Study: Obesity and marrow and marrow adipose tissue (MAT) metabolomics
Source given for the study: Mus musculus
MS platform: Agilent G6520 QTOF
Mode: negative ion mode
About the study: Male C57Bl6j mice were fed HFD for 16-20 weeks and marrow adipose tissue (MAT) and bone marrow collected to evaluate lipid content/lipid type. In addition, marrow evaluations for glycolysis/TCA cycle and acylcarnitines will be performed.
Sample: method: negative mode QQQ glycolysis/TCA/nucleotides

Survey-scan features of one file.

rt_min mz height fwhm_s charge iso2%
21.02 194.905 4.5e2 14 - -
21.02 420.220 4.0e2 11 - -
21.02 475.842 3.3e2 5 - -
21.03 207.069 1.0e3 109 - -
21.03 348.876 7.0e2 30 - -
21.03 477.261 6.5e2 13 - -
21.03 635.356 6.2e2 53 - -
21.03 485.262 6.1e2 8 - -
21.03 214.911 5.2e2 7 - -
21.03 116.072 4.9e2 4 - -
21.03 464.271 4.7e2 14 - -
21.03 506.295 3.1e2 18 - -
21.05 314.908 6.5e2 35 - -
21.05 390.258 3.4e2 12 - -
21.08 449.288 5.6e2 34 - -
21.08 235.922 4.6e2 10 - -
21.08 444.869 3.8e2 12 - -
21.10 501.266 1.0e3 43 1 -
21.10 337.897 8.5e2 30 - -
21.10 486.256 5.4e2 43 - -
21.10 327.016 5.1e2 12 - -
21.10 671.329 5.1e2 24 - -
21.10 408.285 3.7e2 21 - -
21.10 460.234 3.6e2 9 - -
21.12 268.901 1.1e3 26 - -
21.12 199.804 6.4e2 13 - -
21.12 249.113 5.5e2 7 - -
21.12 472.253 5.1e2 12 - -
21.13 412.825 9.9e2 17 - -
21.13 257.928 9.7e2 12 - -
21.13 294.889 9.0e2 34 - -
21.13 256.238 6.5e2 8 - -
21.13 464.265 5.3e2 16 - -
21.13 119.035 4.5e2 9 - -
21.13 260.917 4.2e2 15 - -
21.15 442.865 7.1e2 25 - -
21.15 395.870 6.8e2 24 - -
21.15 529.298 5.0e2 8 - -
21.15 402.998 4.9e2 22 - -
21.15 339.037 4.0e2 17 - -
